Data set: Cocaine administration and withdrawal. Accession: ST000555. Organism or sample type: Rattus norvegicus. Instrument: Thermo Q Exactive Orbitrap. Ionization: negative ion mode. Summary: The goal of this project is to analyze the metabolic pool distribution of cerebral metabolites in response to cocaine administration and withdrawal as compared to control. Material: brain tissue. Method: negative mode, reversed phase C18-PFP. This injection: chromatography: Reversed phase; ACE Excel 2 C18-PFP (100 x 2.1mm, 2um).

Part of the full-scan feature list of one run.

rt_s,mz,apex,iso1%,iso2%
147,508.2,5.6e3,-,-
147,691.1,1.4e4,34,16
148,227.2,1.3e4,-,-
148,468.2,8.6e3,-,-
148,457.1,8.5e3,-,-
148,576.3,6.3e3,-,-
148,446.2,3.0e4,23,-
149,273.1,1.3e4,21,-
149,417.3,8.1e3,-,-
149,302.0,1.3e4,15,-
149,932.0,8.8e3,-,-
149,657.1,6.8e3,-,-
150,690.1,1.9e4,-,-
150,931.5,8.2e3,-,-
150,351.1,2.4e4,28,14
150,450.2,1.4e4,33,-
150,402.1,1.2e4,23,26
150,363.1,9.5e3,40,-
150,278.1,5.8e3,-,-
151,912.6,1.3e4,-,-
151,245.2,1.0e4,-,-
151,502.3,6.0e3,-,-
151,126.2,1.8e4,-,-
151,884.5,8.6e3,48,-
151,953.8,8.0e3,75,-
151,265.2,7.2e3,-,-
152,221.1,3.2e4,15,-
152,954.3,8.7e3,69,-
152,915.7,6.3e3,-,-
153,214.1,1.3e4,-,-
153,144.1,9.5e3,-,-
153,661.5,8.7e3,-,-
153,543.2,8.5e3,45,-
154,427.3,8.0e3,38,-
154,389.2,2.3e4,-,-
154,385.2,1.0e4,25,-
154,265.2,7.7e3,-,-
154,284.2,6.2e3,-,-
154,331.0,6.2e3,-,-
155,215.2,1.3e4,-,-
155,259.1,1.2e4,-,-
155,279.3,8.7e3,-,-
155,173.1,6.1e3,-,-
155,852.8,6.1e3,-,-
155,751.3,5.8e3,-,-
155,486.2,2.9e4,30,18
155,478.2,8.5e3,45,-
155,373.2,8.2e3,-,-
155,657.4,8.2e3,-,-
155,828.9,6.7e3,65,-
155,900.9,6.4e3,-,-
156,576.2,8.3e3,-,-
156,512.2,5.8e3,-,-
156,271.2,2.4e4,23,-
156,436.2,1.0e4,-,-
156,500.3,5.6e3,-,-
157,353.2,8.4e3,-,-
157,288.2,1.4e4,-,-
157,858.2,9.9e3,-,-
157,332.0,7.2e3,-,-
158,429.0,8.3e3,-,-
158,123.0,8.1e3,-,-
158,801.1,2.9e4,37,27
158,411.1,2.5e4,-,-
158,804.0,8.6e3,57,-
158,774.6,7.5e3,-,-
158,796.8,6.8e3,51,-
158,286.9,6.2e3,-,-
159,208.1,8.4e3,-,-
159,502.1,7.0e3,-,-
159,501.2,5.9e3,-,-
160,907.4,1.2e4,-,-
160,241.2,9.4e3,-,-
160,576.2,8.6e3,37,-
160,319.1,5.9e3,-,-
160,254.2,5.9e3,-,-
160,819.4,1.3e4,-,-
160,342.2,6.2e3,-,-
160,387.1,1.0e4,-,-
161,422.1,3.6e4,44,-
161,271.2,1.8e4,19,-
161,337.1,9.8e3,-,-
161,344.2,8.7e3,-,-
161,424.1,2.7e4,31,17
161,780.2,9.8e3,28,-
162,486.1,1.9e4,-,-
162,571.4,1.5e4,45,-
162,373.2,1.2e4,25,-
162,916.4,8.4e3,-,-
162,522.1,8.3e3,43,-
162,871.3,5.6e3,72,-
162,471.3,1.1e4,35,-
162,952.3,1.0e4,-,-
163,917.1,1.8e4,-,-
163,883.0,7.4e3,-,-
163,443.2,6.5e3,-,-
163,222.6,2.7e4,-,-
163,206.6,2.2e4,-,-
163,860.7,1.2e4,-,-
163,223.3,1.0e4,-,-
163,338.2,9.3e3,30,22
163,873.1,8.7e3,-,-
163,837.2,8.6e3,-,-
163,570.6,7.7e3,-,-
163,838.1,7.6e3,-,-
163,601.4,7.0e3,-,-
164,851.1,3.5e4,59,-
164,436.1,3.3e4,33,-
164,601.8,2.4e4,-,-
164,355.2,1.9e4,25,-
164,304.1,1.2e4,-,-
164,512.0,1.0e4,-,-
164,606.9,6.5e3,-,-
164,874.0,8.3e3,71,-
164,629.2,6.3e3,44,-
164,948.9,5.8e3,59,-
165,242.1,1.6e4,18,-
165,335.2,8.5e3,22,-
165,918.2,7.2e3,-,-
165,334.2,5.7e3,-,-
165,378.1,3.1e4,28,-
165,380.2,2.5e4,34,-
165,486.1,1.5e4,30,-
165,474.4,9.1e3,-,-
165,712.1,7.8e3,42,27
165,467.2,6.6e3,-,-
166,359.1,2.2e4,-,-
166,230.2,1.2e4,22,-
166,773.9,6.4e3,-,-
166,802.2,6.4e3,-,-
166,801.1,6.0e3,-,-
167,425.3,1.0e4,-,-
167,911.4,1.0e4,64,-
167,323.2,8.4e3,-,-
167,377.3,6.2e3,-,-
168,305.1,1.0e4,20,20
168,370.2,7.5e3,-,-
168,861.2,8.4e3,-,-
168,388.1,6.9e3,-,-
168,410.3,1.7e4,40,-
168,736.2,1.1e4,52,-
168,531.0,9.9e3,50,-
169,379.2,2.5e4,-,-
169,263.1,1.7e4,30,-
170,359.2,2.2e4,-,-
170,574.2,1.1e4,42,-
170,229.1,1.1e4,-,-
170,750.2,9.2e3,44,-
170,245.0,7.2e3,-,-
170,430.1,6.9e3,-,-
170,381.2,6.6e3,41,-
170,522.1,1.5e4,35,-
170,515.3,8.9e3,37,-
170,397.1,8.7e3,-,-
170,952.1,8.2e3,70,-
170,524.1,6.9e3,-,-
170,492.4,6.3e3,-,-
170,398.2,5.9e3,-,-
171,145.0,6.8e3,-,-
171,979.5,5.7e3,-,-
171,206.1,2.0e4,-,-
171,354.2,7.3e3,-,-
172,350.1,3.6e4,23,19
172,337.2,3.2e4,25,-
172,699.1,2.6e4,-,-
172,543.3,9.8e3,-,-
172,897.9,2.5e4,-,-
172,340.3,2.0e4,22,-
172,238.1,1.3e4,-,-
172,550.0,9.7e3,-,-
172,282.0,8.0e3,-,-
172,808.1,7.1e3,33,-
172,240.2,6.3e3,-,-
172,466.1,6.2e3,-,-
172,358.2,6.0e3,-,-
173,388.0,1.9e4,29,-
173,843.0,1.8e4,66,-
173,639.2,1.4e4,-,-
173,550.9,1.3e4,20,28
173,859.1,1.2e4,-,-
173,660.0,1.2e4,36,-
173,267.2,9.8e3,25,-
173,518.1,8.3e3,-,-
173,545.1,8.0e3,-,-
173,724.5,7.7e3,-,-
173,346.3,7.6e3,-,-
173,497.1,7.3e3,-,-
173,963.0,7.3e3,-,-
173,849.0,7.2e3,75,-
173,441.2,7.2e3,-,-
173,435.1,6.5e3,-,-
173,548.1,6.3e3,-,-
173,902.1,6.2e3,58,-
173,878.9,5.9e3,88,-
173,546.1,5.9e3,-,-
173,941.2,5.8e3,92,-
173,540.1,5.8e3,-,-
173,864.9,5.6e3,-,-
173,618.2,3.5e4,-,-
173,336.1,3.2e4,-,-
173,330.2,2.4e4,24,-
173,332.2,1.3e4,26,-
173,859.5,1.3e4,-,-
173,318.3,1.2e4,-,-
173,495.1,9.5e3,-,-
173,296.0,8.1e3,-,-
173,624.1,7.4e3,-,-
173,387.3,7.4e3,-,-
173,634.2,7.2e3,-,-
173,596.5,7.1e3,-,-
173,855.2,6.8e3,-,-
173,858.2,6.5e3,-,-
173,656.9,6.0e3,-,-
173,298.1,5.7e3,-,-
173,881.9,5.6e3,-,-
173,640.0,2.8e4,41,-
173,622.2,2.3e4,43,-
173,619.3,2.3e4,-,-
173,181.1,2.1e4,-,-
173,183.1,2.0e4,-,-
173,839.0,1.8e4,73,-
173,328.3,1.7e4,-,-
173,644.1,1.0e4,-,-
173,446.1,1.0e4,-,-
173,875.5,9.6e3,73,-
173,329.5,9.5e3,-,-
173,475.3,9.5e3,-,-
173,693.9,9.3e3,-,-
173,896.0,9.1e3,35,-
173,861.1,8.6e3,-,-
173,521.0,8.3e3,-,-
173,372.2,8.1e3,-,-
173,636.2,8.1e3,-,-
173,440.1,7.6e3,-,-
173,814.9,7.2e3,-,-
173,707.3,7.1e3,70,-
173,853.1,7.1e3,66,-
173,851.7,6.9e3,-,-
173,286.2,6.6e3,-,-
173,394.7,6.6e3,-,-
173,890.9,6.4e3,79,-
173,234.0,6.3e3,-,-
173,893.8,6.3e3,-,-
173,914.8,5.8e3,-,-
173,658.3,5.6e3,-,-
173,494.2,5.5e3,-,-
174,639.9,2.8e4,41,-
174,509.4,2.5e4,36,-
174,691.9,2.3e4,40,-
174,642.0,2.2e4,39,-
174,841.1,1.8e4,70,-
174,657.9,1.4e4,-,-
174,735.3,1.3e4,-,-
174,517.3,1.3e4,-,-
174,519.8,1.2e4,-,-
174,428.3,1.2e4,36,-
174,969.3,1.1e4,-,-
174,456.2,1.0e4,-,-
174,474.3,1.0e4,-,-
174,895.0,9.9e3,-,-
174,801.9,9.4e3,69,-
174,320.1,9.4e3,-,-
174,437.2,9.2e3,-,-
174,846.0,8.7e3,-,-
174,258.3,8.1e3,-,-
174,500.6,8.0e3,-,-
174,866.0,7.9e3,-,-
174,856.0,7.5e3,-,-
174,960.3,7.4e3,-,-
174,406.3,7.3e3,-,-
174,479.3,6.7e3,-,-
174,578.4,6.5e3,-,-
174,918.9,6.4e3,-,-
174,811.1,6.3e3,-,-
174,890.3,6.2e3,-,-
174,863.2,6.1e3,-,-
174,766.5,6.0e3,-,-
174,870.2,6.0e3,-,-
174,187.0,6.0e3,-,-
174,710.2,5.9e3,-,-
174,223.1,5.7e3,-,-
174,319.1,2.6e4,-,-
174,583.1,1.3e4,46,-
174,439.1,7.4e3,-,-
174,733.8,7.1e3,-,-
174,585.2,7.0e3,-,-
174,983.9,6.8e3,-,-
174,690.2,6.3e3,-,-
174,637.1,6.1e3,-,-
174,691.1,6.0e3,-,-
175,738.1,3.0e4,38,-
175,581.1,2.4e4,32,-
175,963.9,9.6e3,-,-
175,958.2,7.5e3,-,-
175,681.5,7.3e3,37,-
175,559.5,7.2e3,-,-
175,832.0,7.2e3,49,-
175,957.2,7.0e3,-,-
175,805.2,6.7e3,73,-
175,663.2,6.5e3,-,-
175,272.2,5.7e3,-,-
175,680.2,7.4e3,-,-
175,782.8,5.6e3,-,-
175,371.2,2.5e4,-,-
175,609.0,2.2e4,30,-
175,628.1,1.1e4,24,-
175,732.0,8.8e3,-,-
175,731.2,8.4e3,-,-
175,920.1,8.3e3,-,-
176,922.6,2.5e4,-,-
176,270.1,2.1e4,-,-
176,747.2,1.6e4,38,-
176,338.3,1.1e4,-,-
176,460.0,8.3e3,-,-
176,293.2,6.3e3,-,-
176,397.2,6.3e3,-,-
176,458.0,1.0e4,-,-
177,382.0,2.2e4,-,-
177,787.9,5.7e3,-,-
177,791.4,5.7e3,-,-
177,888.7,1.5e4,-,-
177,603.9,9.2e3,-,-
177,384.1,6.9e3,-,-
177,786.9,6.3e3,-,-
177,884.5,5.9e3,-,-
177,690.4,5.8e3,-,-
178,241.1,1.8e4,-,-
178,767.0,1.0e4,-,-
178,601.8,9.7e3,-,-
178,765.0,8.8e3,-,-
178,788.9,6.0e3,-,-
178,991.2,2.3e4,-,-
178,660.6,7.9e3,-,-
178,882.5,7.8e3,48,-
178,661.1,7.5e3,-,-
178,777.8,6.4e3,-,-
179,991.8,1.4e4,-,-
179,777.1,1.0e4,-,-
179,737.9,3.4e4,30,-
179,642.4,1.1e4,59,28
179,758.1,1.1e4,-,-
179,760.2,9.5e3,-,-
179,734.9,6.7e3,-,-
179,574.0,6.2e3,-,-
180,773.0,3.4e4,40,-
180,705.0,3.4e4,14,-
180,287.1,1.8e4,-,-
180,775.3,1.7e4,54,-
180,271.2,1.5e4,-,-
180,759.3,1.0e4,-,-
180,848.6,8.9e3,50,-
180,504.2,7.7e3,-,-
180,796.1,6.5e3,-,-
180,242.2,6.1e3,-,-
180,770.4,2.6e4,35,-
180,903.8,2.3e4,48,17
180,892.6,9.3e3,-,-
181,397.1,1.3e4,-,-
181,227.1,9.6e3,-,-
181,847.1,9.3e3,-,-
181,338.3,8.3e3,-,-
181,480.9,5.6e3,-,-
181,832.2,5.5e3,-,-
181,372.1,1.6e4,-,-
181,253.1,1.5e4,-,-
181,725.4,1.3e4,-,-
181,701.0,9.4e3,58,-
181,748.1,8.3e3,-,-
182,713.4,1.5e4,-,-
182,961.8,6.1e3,-,-
182,309.1,7.9e3,-,-
182,504.2,7.8e3,40,-
182,507.3,6.3e3,-,-
182,301.1,5.5e3,-,-
183,373.1,1.3e4,-,-
183,283.1,1.8e4,32,-
183,773.1,6.3e3,-,-
184,530.3,3.6e4,-,-
184,553.1,3.2e4,35,17
184,348.8,2.3e4,-,-
184,575.1,1.2e4,-,-
184,818.7,1.1e4,75,-
184,841.0,1.1e4,52,-
184,281.2,1.1e4,-,-
184,736.8,1.0e4,-,-
184,287.1,9.2e3,-,-
184,224.0,2.5e4,-,-
184,880.2,1.7e4,55,-
184,970.3,1.1e4,26,-
184,535.0,6.7e3,-,-
184,305.2,6.4e3,-,-
185,603.2,6.8e3,-,-
186,739.3,8.6e3,-,-
186,889.2,1.2e4,45,-
187,325.9,1.3e4,-,-
187,910.1,1.0e4,32,-
187,627.3,9.7e3,-,-
187,432.2,6.9e3,-,-
187,354.1,6.7e3,37,-
187,360.2,6.6e3,-,-
